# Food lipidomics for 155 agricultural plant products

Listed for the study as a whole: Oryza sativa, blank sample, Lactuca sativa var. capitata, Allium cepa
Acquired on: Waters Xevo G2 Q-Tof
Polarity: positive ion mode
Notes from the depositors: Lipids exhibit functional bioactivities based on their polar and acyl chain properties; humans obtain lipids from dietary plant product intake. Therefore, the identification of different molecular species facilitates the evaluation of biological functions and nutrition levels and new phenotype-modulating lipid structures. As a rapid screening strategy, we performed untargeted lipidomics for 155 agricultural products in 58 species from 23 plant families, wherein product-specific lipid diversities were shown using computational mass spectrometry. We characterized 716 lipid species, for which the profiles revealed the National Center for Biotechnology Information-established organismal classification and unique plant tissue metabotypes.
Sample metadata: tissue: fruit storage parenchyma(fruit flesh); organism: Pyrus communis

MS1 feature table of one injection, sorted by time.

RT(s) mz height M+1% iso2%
695 151.122 4.5e2 - -
695 111.091 2.8e2 - -
695 688.494 2.7e2 70 -
695 279.096 2.5e2 - -
695 710.471 3.5e2 - -
695 167.039 2.4e2 - -
695 241.202 2.3e2 - -
696 155.120 4.3e2 - -
696 427.380 3.6e2 - -
696 392.291 4.2e2 - -
696 156.137 2.9e2 - -
696 171.141 4.1e2 - -
697 301.217 4.9e2 - -
697 158.153 3.3e2 - -
697 693.446 3.1e2 - -
697 128.104 5.3e2 - -
697 279.164 2.9e2 - -
698 158.158 3.0e2 - -
698 279.091 3.1e2 - -
698 251.187 2.4e2 - -
699 190.958 7.7e2 - -
699 338.339 3.1e2 - -
699 147.934 7.4e2 - -
699 155.116 6.1e2 - -
699 301.215 3.3e2 - -
700 392.282 5.7e2 - -
700 111.091 2.6e2 - -
701 129.102 3.2e2 - -
701 199.170 3.1e2 - -
701 1168.039 3.1e2 - -
701 427.374 4.8e2 35 -
701 1168.073 3.9e2 - -
701 207.157 3.7e2 - -
701 151.120 3.3e2 - -
701 149.928 6.6e2 - -
702 689.491 3.1e2 56 -
702 1169.057 3.0e2 - -
702 285.218 2.4e2 - -
702 158.156 3.6e2 - -
702 1167.059 4.8e2 - -
702 688.505 3.9e2 - -
703 338.347 4.6e2 - -
703 419.321 3.3e2 - -
703 128.107 6.3e2 - -
703 129.100 4.7e2 - -
703 183.149 5.7e2 - -
703 1167.076 4.4e2 - -
704 114.091 2.6e2 - -
704 207.161 2.6e2 - -
704 693.437 2.9e2 - -
704 137.107 2.7e2 - -
705 188.952 3.4e2 - -
705 167.033 3.3e2 - -
705 171.102 2.9e2 - -
705 163.131 2.8e2 - -
706 207.165 3.1e2 - -
706 239.139 2.8e2 - -
707 118.087 2.5e2 - -
707 171.138 4.6e2 - -
707 391.296 4.4e2 - -
707 151.120 4.4e2 - -
707 111.092 4.3e2 - -
709 183.147 5.4e2 - -
709 371.309 2.8e2 - -
709 139.120 3.8e2 - -
709 111.091 3.3e2 - -
709 301.216 4.3e2 - -
709 142.121 2.9e2 - -
710 171.133 2.6e2 - -
710 190.959 6.4e2 - -
711 183.150 5.3e2 - -
711 139.124 4.4e2 - -
711 207.157 3.2e2 - -
711 155.118 4.0e2 - -
711 237.110 2.4e2 - -
712 209.083 3.1e2 - -
712 151.121 5.5e2 - -
713 114.091 3.1e2 - -
713 125.101 3.6e2 - -
713 170.150 2.4e2 - -
713 171.150 5.5e2 - -
713 165.133 4.3e2 - -
713 195.122 2.6e2 - -
713 129.104 5.1e2 - -
713 251.184 2.8e2 - -
714 167.034 5.0e2 - -
714 279.151 2.5e2 - -
714 183.146 5.5e2 - -
714 1169.056 4.3e2 - -
714 156.142 4.1e2 - -
714 128.110 4.5e2 - -
715 129.096 2.5e2 - -
715 688.521 3.7e2 - -
715 183.100 2.3e2 - -
715 171.146 6.0e2 - -
715 1259.943 4.2e2 - -
716 427.368 4.7e2 - -
716 205.085 3.2e2 - -
716 128.108 5.8e2 - -
716 125.108 3.8e2 - -
716 111.088 2.5e2 - -
716 450.352 3.2e2 - -
716 151.123 4.2e2 - -
717 392.283 3.4e2 - -
717 181.127 2.4e2 - -
717 129.100 5.2e2 - -
717 714.509 3.0e2 - -
717 207.163 3.1e2 - -
717 170.153 2.9e2 - -
718 1171.068 3.5e2 - -
718 183.151 6.0e2 - -
718 128.104 3.6e2 - -
718 206.153 2.7e2 - -
718 716.514 2.6e2 - -
718 149.930 7.8e2 - -
718 1170.104 5.8e2 - -
718 125.107 4.6e2 - -
718 688.489 2.7e2 - -
719 188.957 8.3e2 - -
719 1171.087 6.3e2 - -
719 158.152 2.3e2 - -
719 199.168 3.0e2 - -
719 137.104 2.6e2 - -
720 392.294 3.4e2 - -
720 183.145 4.9e2 - -
720 142.124 4.6e2 - -
721 139.122 4.7e2 - -
721 427.364 4.9e2 - -
721 171.149 4.9e2 - -
721 114.089 2.9e2 - -
721 151.119 4.1e2 - -
721 155.120 3.0e2 - -
721 714.518 2.6e2 - -
722 413.261 4.4e2 - -
722 190.960 5.7e2 - -
722 301.214 5.2e2 - -
722 450.354 2.9e2 - -
722 693.454 3.7e2 - -
722 436.338 3.4e2 - -
723 688.477 3.7e2 - -
723 155.117 3.5e2 - -
723 1211.119 4.1e2 - -
723 111.094 3.4e2 - -
723 129.103 3.4e2 - -
723 338.346 2.6e2 - -
723 128.103 2.6e2 - -
723 111.089 7.7e2 - -
724 190.958 7.9e2 - -
724 171.150 4.6e2 - -
724 139.118 4.1e2 - -
724 197.160 3.5e2 - -
724 338.337 2.3e2 - -
725 392.279 5.5e2 - -
725 156.136 3.7e2 - -
725 171.153 3.3e2 - -
725 199.161 4.4e2 - -
725 129.106 3.7e2 - -
725 183.149 6.5e2 - -
725 338.350 3.4e2 - -
725 170.153 2.6e2 - -
725 137.108 2.4e2 - -
725 688.497 2.4e2 - -
726 149.931 8.3e2 - -
726 207.160 4.5e2 - -
726 114.092 3.6e2 - -
726 714.502 2.3e2 - -
726 169.127 4.7e2 - -
726 155.118 4.2e2 - -
726 158.153 3.0e2 - -
726 142.119 2.8e2 - -
727 427.378 5.2e2 - -
727 199.168 2.7e2 - -
727 392.286 5.3e2 - -
727 139.125 5.5e2 - -
727 714.489 4.6e2 - -
727 450.356 4.2e2 - -
728 129.102 4.1e2 - -
728 279.158 3.6e2 - -
728 185.120 2.9e2 - -
728 167.031 2.9e2 - -
728 111.092 2.6e2 - -
729 151.123 4.2e2 - -
729 714.513 2.9e2 - -
729 871.577 2.3e2 - -
729 796.756 2.7e2 - -
729 450.342 6.3e2 - -
730 188.959 8.2e2 - -
730 169.138 4.6e2 - -
730 219.173 4.3e2 - -
730 131.104 3.6e2 - -
730 198.163 3.4e2 - -
731 301.213 3.6e2 - -
731 156.139 3.0e2 - -
731 171.149 4.6e2 - -
731 183.151 4.3e2 - -
731 188.954 5.5e2 - -
731 167.033 4.1e2 - -
731 371.312 4.1e2 - -
731 235.171 3.0e2 - -
731 151.120 3.2e2 - -
